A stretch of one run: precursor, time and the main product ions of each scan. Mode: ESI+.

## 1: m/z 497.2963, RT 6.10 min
strong (>30%): 295.170
medium (5-30%): 296.172 355.190 313.179 267.175
weak (<5%): 277.158 125.096 297.175 356.192 225.126

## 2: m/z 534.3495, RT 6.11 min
strong (>30%): 295.170
medium (5-30%): 296.173 355.190 267.175 125.096 313.180 277.160
weak (<5%): 356.193 297.176

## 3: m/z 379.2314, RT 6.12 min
strong (>30%): 279.173
medium (5-30%): 280.177 83.049 251.181 223.110 237.123 195.116 281.184 169.099 252.177
weak (<5%): 377.248 224.121 84.053 261.168 196.121 238.133 197.135 264.149 377.310 171.114 75.047 159.081 225.127 140.149 138.993 90.068 153.088 233.134

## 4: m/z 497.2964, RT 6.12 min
strong (>30%): 295.170
medium (5-30%): 296.172 355.189 313.179 267.174
weak (<5%): 277.158 356.194 297.173 314.183 125.096

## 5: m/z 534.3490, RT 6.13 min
strong (>30%): 295.170
medium (5-30%): 296.173 355.190 267.174 125.096 356.192
weak (<5%): 313.180 277.159 297.175

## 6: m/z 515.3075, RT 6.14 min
strong (>30%): 295.169
medium (5-30%): 296.173 125.096 267.173 355.189 313.180 277.159

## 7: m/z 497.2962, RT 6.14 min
strong (>30%): 295.170
medium (5-30%): 296.172 313.179 355.190 267.175
weak (<5%): 277.158 125.096 314.183 149.096 225.128 297.176

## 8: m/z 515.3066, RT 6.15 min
strong (>30%): 295.169
medium (5-30%): 296.173 125.096 267.174 355.190 313.179
weak (<5%): 277.159 297.178 295.218

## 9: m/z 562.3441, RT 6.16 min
strong (>30%): 279.174 379.225
medium (5-30%): 280.177 395.181 251.179 380.228 295.168
weak (<5%): 223.110 339.196 381.238 261.165 297.181 252.183 396.191 281.182 439.248 237.128 125.094

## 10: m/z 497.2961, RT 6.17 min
strong (>30%): 295.170
medium (5-30%): 296.173 355.190 313.180 267.175
weak (<5%): 277.158 225.127 356.193 125.097 149.096 314.182 297.173

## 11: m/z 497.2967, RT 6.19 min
strong (>30%): 295.170
medium (5-30%): 296.173 355.190 313.180 267.174
weak (<5%): 277.159 125.096 149.097 297.174 356.192

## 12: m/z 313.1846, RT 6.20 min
strong (>30%): 295.168 267.176 225.128 123.080 296.173 285.184
medium (5-30%): 253.119 171.080 183.120 277.158 217.119 145.103 161.095 163.112 249.163 175.112 135.078 207.118 197.096 199.112 239.107 197.133 183.082 123.116 211.112 163.076 121.067 224.117

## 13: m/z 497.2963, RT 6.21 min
strong (>30%): 295.169
medium (5-30%): 296.173 355.190 267.174 313.180
weak (<5%): 277.158 125.097 356.192 225.126 297.177 268.176

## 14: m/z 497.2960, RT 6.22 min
strong (>30%): 295.169
medium (5-30%): 296.172 355.189 313.178 267.175
weak (<5%): 277.160 125.096 297.175 356.192

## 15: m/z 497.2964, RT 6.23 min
strong (>30%): 295.170
medium (5-30%): 296.172 355.189 267.175 313.181
weak (<5%): 277.158 125.096 356.192 225.127 297.174

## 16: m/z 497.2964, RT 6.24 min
strong (>30%): 295.170
medium (5-30%): 296.172 355.190 267.174 313.179
weak (<5%): 277.159 125.096 356.194 297.174

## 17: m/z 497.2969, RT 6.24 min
strong (>30%): 295.170
medium (5-30%): 296.172 355.190 267.174 313.179
weak (<5%): 277.159 125.096 356.192 297.175

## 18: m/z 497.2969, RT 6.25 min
strong (>30%): 295.170
medium (5-30%): 296.172 355.190 267.174 313.180
weak (<5%): 277.157 125.095 356.193 297.175

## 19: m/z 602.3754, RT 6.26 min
strong (>30%): 295.168 88.076
medium (5-30%): 296.172 355.190 125.096 267.174 313.181 277.158 297.181
weak (<5%): 279.170 437.265 278.165 356.191 183.119 89.079 225.125

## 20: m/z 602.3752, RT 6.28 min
strong (>30%): 295.169 88.075
medium (5-30%): 296.173 125.096 355.190 267.176 313.176 297.181 277.159
weak (<5%): 121.065 279.179 315.198 298.184 356.188 268.174 278.161 225.129 239.183 437.269 257.122

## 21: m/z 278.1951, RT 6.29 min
strong (>30%): 233.132 149.023
medium (5-30%): 105.071 191.086 117.068 91.053 205.096 155.086 234.136 84.081 106.071 179.082 141.071 247.115
weak (<5%): 193.100 192.086 176.806 129.092 178.078 249.163 232.952 185.106 150.032 222.151 170.826 97.059 235.114 129.067

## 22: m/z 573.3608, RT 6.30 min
strong (>30%): 295.166
medium (5-30%): 125.095 337.177 267.181 296.170 313.178 125.008 308.151 133.084 71.086 353.173 314.184 534.831 164.199 225.129 250.161 536.731 123.079 170.107
weak (<5%): 139.071 278.080 389.146 202.136 149.140 174.843 159.073 280.149 439.278

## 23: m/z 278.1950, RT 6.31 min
strong (>30%): 233.133 149.022 105.070 91.055
medium (5-30%): 117.070 234.136 191.087 155.085 193.104 205.100 84.078 218.106 219.111 179.084
weak (<5%): 179.110 169.101 205.142 225.035 141.075 121.032 80.948 159.129 104.107 222.000 249.018 232.121 263.134 194.774

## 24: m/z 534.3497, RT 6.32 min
strong (>30%): 295.170
medium (5-30%): 296.173 355.190 267.174
weak (<5%): 313.180 277.158 356.193 297.177

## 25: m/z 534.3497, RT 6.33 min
strong (>30%): 295.170
medium (5-30%): 296.173 355.190 267.174
weak (<5%): 277.159 313.179 356.193 297.177 439.284

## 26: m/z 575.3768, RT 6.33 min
strong (>30%): 295.169 519.273
medium (5-30%): 575.370 355.188 296.175 520.272 267.174 573.354 313.169 353.166 269.110
weak (<5%): 197.094 325.155 225.124 211.119 265.182 171.112 337.181 181.878 259.093 173.096 207.117 277.158 293.152 205.083 71.049 400.275 206.117

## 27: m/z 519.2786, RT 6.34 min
strong (>30%): 353.171 295.169
medium (5-30%): 354.174 296.171 267.174 355.184 313.182 335.158
weak (<5%): 277.162 356.190 268.180 336.166 297.180 314.184 278.164

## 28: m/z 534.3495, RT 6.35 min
strong (>30%): 295.170
medium (5-30%): 296.173 355.190 267.175
weak (<5%): 313.179 277.159 356.193 297.176 439.282

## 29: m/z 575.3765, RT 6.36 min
strong (>30%): 295.169
medium (5-30%): 519.269 353.170 296.169 267.176 520.266 269.100 279.177 353.203 325.159 355.196 251.091 313.192
weak (<5%): 159.093 197.131 295.126 355.166 349.213 173.102 258.310 99.118 265.163 147.122 122.005 158.875 270.102 105.040 175.111

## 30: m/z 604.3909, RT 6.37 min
strong (>30%): 88.075 295.169
medium (5-30%): 296.172 355.190 89.081 313.182 267.180 297.173
weak (<5%): 379.191 277.156 278.156 356.189 121.063 270.199 314.182 439.284 296.212 335.161 257.113 225.131

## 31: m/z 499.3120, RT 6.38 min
strong (>30%): 295.170
medium (5-30%): 296.172 497.287 313.181 355.188 267.174
weak (<5%): 277.159 314.184 297.175 225.128 149.096

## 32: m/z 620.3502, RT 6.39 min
strong (>30%): 313.178 543.294 295.169 267.175 285.183
medium (5-30%): 331.191 544.298 102.091 229.158 373.199 415.209 201.127 225.128 355.189 83.085 257.152 314.181 161.094 173.098 277.159 253.156 249.166 229.124 225.166 239.141 268.179 187.113 257.192

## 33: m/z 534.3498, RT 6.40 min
strong (>30%): 295.170
medium (5-30%): 296.173 355.190 267.174
weak (<5%): 277.160 313.179 356.193 297.176 439.283

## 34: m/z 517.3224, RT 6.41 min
strong (>30%): 295.169
medium (5-30%): 296.171 313.181 267.174 353.173 355.189
weak (<5%): 277.160 225.129 356.192 227.108 239.176 354.172 249.167

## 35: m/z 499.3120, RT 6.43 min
strong (>30%): 295.170
medium (5-30%): 296.173 355.191 267.174
weak (<5%): 277.161 297.177

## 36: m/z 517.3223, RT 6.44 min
strong (>30%): 295.169
medium (5-30%): 296.173 313.180 267.175 277.161 355.191
weak (<5%): 353.172 175.078 356.197 231.104 195.117

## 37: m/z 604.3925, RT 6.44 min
strong (>30%): 88.076 295.170
medium (5-30%): 296.171 355.203 313.178
weak (<5%): 267.173 89.079 297.181 440.283 277.157 439.295 395.178

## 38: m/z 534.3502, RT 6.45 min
strong (>30%): 295.171
medium (5-30%): 296.173 355.191 267.175
weak (<5%): 313.180 277.159 356.194 297.176 439.284

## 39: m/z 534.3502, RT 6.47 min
strong (>30%): 295.171
medium (5-30%): 296.174 355.191 267.175
weak (<5%): 313.180 277.159 356.194 297.177

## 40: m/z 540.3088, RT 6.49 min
strong (>30%): 395.182 335.162 540.302
medium (5-30%): 396.187 336.166 335.210
weak (<5%): 297.176 337.170 397.186 299.180 296.172 479.278 312.182 295.172 294.169 353.169

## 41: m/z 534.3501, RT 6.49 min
strong (>30%): 295.171
medium (5-30%): 296.174 355.191 267.175
weak (<5%): 277.159 313.180 356.194 297.176

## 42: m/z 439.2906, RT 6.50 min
strong (>30%): 295.169 279.174
medium (5-30%): 377.230 257.120 297.184 313.180 296.173 277.160 267.173 239.107 280.180 127.112 378.237 269.188 421.350 99.116 239.150 225.132 379.221 253.158 295.204 237.127 268.173 249.163 254.171 314.189
weak (<5%): 279.211 83.046

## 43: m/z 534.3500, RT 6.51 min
strong (>30%): 295.171
medium (5-30%): 296.173 355.191 267.175
weak (<5%): 313.180 277.159 356.194 297.177 439.284

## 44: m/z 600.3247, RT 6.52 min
strong (>30%): 297.185 269.190 315.196 121.065 279.174
medium (5-30%): 177.092 316.196 298.186 251.179 270.194 255.137 133.102 213.128 241.119 280.179 357.202 165.090 227.142 255.172 239.143 173.096 195.115 171.123 209.132 215.110 523.266 539.289 261.161

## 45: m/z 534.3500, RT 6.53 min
strong (>30%): 295.170
medium (5-30%): 296.172 355.189 267.174
weak (<5%): 313.180 277.158 356.193 297.177

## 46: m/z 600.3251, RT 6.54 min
strong (>30%): 297.184 269.190 315.195 279.175 121.064 177.090
medium (5-30%): 298.186 251.179 270.195 316.199 133.102 280.176 241.158 241.124 255.139 122.067 357.205 213.127 255.172 165.091 195.119 523.272 161.098 239.145 147.079 173.096 261.161 524.271

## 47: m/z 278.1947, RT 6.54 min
strong (>30%): 233.132 149.023 105.070 191.088
medium (5-30%): 91.055 117.066 234.139 155.087 118.072 129.069 172.132 233.165
weak (<5%): 178.075 193.096 218.107 141.069 204.107 205.107 206.100 106.068 233.186 92.058 117.097 273.225 151.178 149.046 153.029 205.077

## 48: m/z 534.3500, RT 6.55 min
strong (>30%): 295.170
medium (5-30%): 296.173 355.190 267.174
weak (<5%): 313.179 297.179 277.159 356.193

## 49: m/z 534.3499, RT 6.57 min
strong (>30%): 295.169
medium (5-30%): 296.173 355.190 267.173 297.178 313.178
weak (<5%): 277.159 356.192 279.175

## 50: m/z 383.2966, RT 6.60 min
strong (>30%): 194.117 212.128
medium (5-30%): 176.107 254.139 167.108 324.254 195.120 213.132 383.292 366.264 149.095
weak (<5%): 168.111 195.144 125.058 255.141 306.238 134.101

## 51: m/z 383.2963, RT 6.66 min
strong (>30%): 194.118 212.128
medium (5-30%): 176.107 254.139 324.254 195.118 213.132 167.108 366.264
weak (<5%): 148.112 325.253 149.095 166.123 121.103 306.239 134.095 177.111 255.143

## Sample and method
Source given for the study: eudicotyledons
Instrument: Maxis II q-TOF
Preparation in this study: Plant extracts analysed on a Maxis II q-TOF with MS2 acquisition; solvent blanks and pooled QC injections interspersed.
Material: stem
Data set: Various plant parts
Tags: Euphorbia, LC-MS
Repository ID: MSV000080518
